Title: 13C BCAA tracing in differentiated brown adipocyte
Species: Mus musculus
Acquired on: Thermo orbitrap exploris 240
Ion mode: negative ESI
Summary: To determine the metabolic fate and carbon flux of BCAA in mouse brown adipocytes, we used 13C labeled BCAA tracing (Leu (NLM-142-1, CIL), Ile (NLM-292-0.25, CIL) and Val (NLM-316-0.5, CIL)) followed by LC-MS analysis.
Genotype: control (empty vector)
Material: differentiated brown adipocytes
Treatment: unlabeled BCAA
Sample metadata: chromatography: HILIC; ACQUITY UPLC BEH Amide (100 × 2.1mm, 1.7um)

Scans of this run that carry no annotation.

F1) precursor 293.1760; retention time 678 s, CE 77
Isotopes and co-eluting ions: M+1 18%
"m/z","rel. int."
"96.960","11"
"126.905","12"
"192.116","11"
"214.915","23"
"220.147","63"
"221.155","100"
"236.105","88"
"274.881","71"
"275.881","14"
"293.178","17"

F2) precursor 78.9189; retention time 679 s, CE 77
"m/z","rel. int."
"48.320","2"
"61.964","2"
"71.008","2"
"71.981","2"
"78.919","100"

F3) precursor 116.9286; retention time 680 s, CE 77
"m/z","rel. int."
"99.926","30"
"116.929","100"

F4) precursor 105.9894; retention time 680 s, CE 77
"m/z","rel. int."
"45.994","3"
"59.997","100"
"64.996","4"
"82.085","3"
"105.990","27"

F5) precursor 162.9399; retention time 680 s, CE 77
"m/z","rel. int."
"45.993","3"
"56.996","4"
"61.988","100"
"92.009","3"
"116.921","5"
"118.993","65"
"119.051","3"
"135.946","7"
"147.839","3"
"154.836","3"

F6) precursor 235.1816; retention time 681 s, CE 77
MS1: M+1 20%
"m/z","rel. int."
"61.988","6"
"76.970","13"
"121.041","25"
"154.948","4"
"156.944","4"
"179.119","7"
"192.904","7"
"216.910","13"
"216.940","3"
"235.182","100"

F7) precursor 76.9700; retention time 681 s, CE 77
"m/z","rel. int."
"59.967","5"
"76.970","100"

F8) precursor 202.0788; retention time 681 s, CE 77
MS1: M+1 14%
"m/z","rel. int."
"56.024","51"
"61.988","52"
"66.010","50"
"76.970","44"
"117.929","100"
"137.941","87"
"159.010","49"
"173.927","42"

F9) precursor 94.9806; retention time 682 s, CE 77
"m/z","rel. int."
"75.962","2"
"76.970","100"
"94.981","69"

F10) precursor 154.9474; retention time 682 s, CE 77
"m/z","rel. int."
"59.014","72"
"76.970","20"
"94.981","2"
"154.948","100"

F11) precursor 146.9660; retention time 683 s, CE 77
"m/z","rel. int."
"45.993","4"
"61.988","100"

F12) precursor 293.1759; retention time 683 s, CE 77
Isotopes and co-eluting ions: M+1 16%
"m/z","rel. int."
"96.960","9"
"126.905","9"
"192.115","7"
"214.914","17"
"220.147","54"
"221.155","100"
"232.925","9"
"236.105","63"
"274.881","56"
"293.179","9"

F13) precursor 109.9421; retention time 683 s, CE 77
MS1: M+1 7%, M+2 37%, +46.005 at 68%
"m/z","rel. int."
"41.998","8"
"43.909","2"
"46.958","2"
"109.942","100"

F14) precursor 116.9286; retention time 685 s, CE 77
"m/z","rel. int."
"99.926","31"
"100.926","1"
"116.929","100"

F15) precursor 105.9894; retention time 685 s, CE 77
"m/z","rel. int."
"45.994","4"
"59.997","100"
"105.990","32"

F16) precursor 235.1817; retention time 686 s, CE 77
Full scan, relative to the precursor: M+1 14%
"m/z","rel. int."
"61.988","6"
"76.970","14"
"121.041","29"
"154.948","4"
"156.944","5"
"179.119","7"
"192.903","9"
"216.910","12"
"216.923","4"
"235.182","100"

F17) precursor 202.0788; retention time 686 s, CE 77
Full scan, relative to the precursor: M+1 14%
"m/z","rel. int."
"49.995","36"
"61.988","48"
"90.900","35"
"109.018","34"
"117.929","84"
"137.941","100"
"159.010","61"
"160.038","40"
"188.185","42"

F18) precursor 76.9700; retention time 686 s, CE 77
"m/z","rel. int."
"59.967","8"
"76.970","100"

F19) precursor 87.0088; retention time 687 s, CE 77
"m/z","rel. int."
"41.998","9"
"87.009","100"

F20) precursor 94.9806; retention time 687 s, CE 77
"m/z","rel. int."
"75.962","3"
"76.970","100"
"94.981","67"

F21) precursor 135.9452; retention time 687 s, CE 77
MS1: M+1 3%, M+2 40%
"m/z","rel. int."
"109.942","100"
"135.945","80"

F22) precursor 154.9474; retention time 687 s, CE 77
"m/z","rel. int."
"59.014","72"
"76.970","22"
"85.004","2"
"94.981","3"
"154.947","100"

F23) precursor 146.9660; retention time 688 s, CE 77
"m/z","rel. int."
"45.993","4"
"61.988","100"

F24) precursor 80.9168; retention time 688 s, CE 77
"m/z","rel. int."
"40.831","2"
"46.049","2"
"47.188","1"
"50.350","1"
"56.702","1"
"80.917","100"

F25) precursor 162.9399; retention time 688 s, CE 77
"m/z","rel. int."
"45.993","7"
"61.988","100"
"68.025","4"
"68.996","4"
"100.926","2"
"116.921","6"
"118.993","74"
"119.050","4"
"122.015","3"
"135.945","5"

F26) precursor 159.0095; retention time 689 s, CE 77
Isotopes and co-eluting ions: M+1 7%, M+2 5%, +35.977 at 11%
"m/z","rel. int."
"51.965","9"
"60.975","16"
"76.970","34"
"113.866","9"
"119.017","100"
"129.056","11"
"130.029","10"
"135.973","12"
"156.994","13"
"159.009","98"

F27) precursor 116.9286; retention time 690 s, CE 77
"m/z","rel. int."
"99.926","31"
"100.926","1"
"116.929","100"

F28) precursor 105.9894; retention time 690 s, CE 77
"m/z","rel. int."
"59.997","100"
"63.066","3"
"105.990","30"

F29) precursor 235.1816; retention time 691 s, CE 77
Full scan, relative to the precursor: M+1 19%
"m/z","rel. int."
"61.988","4"
"76.970","15"
"121.041","27"
"154.948","3"
"156.944","5"
"179.119","10"
"192.903","6"
"216.911","12"
"216.940","3"
"235.182","100"

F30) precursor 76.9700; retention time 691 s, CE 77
"m/z","rel. int."
"59.967","5"
"76.970","100"
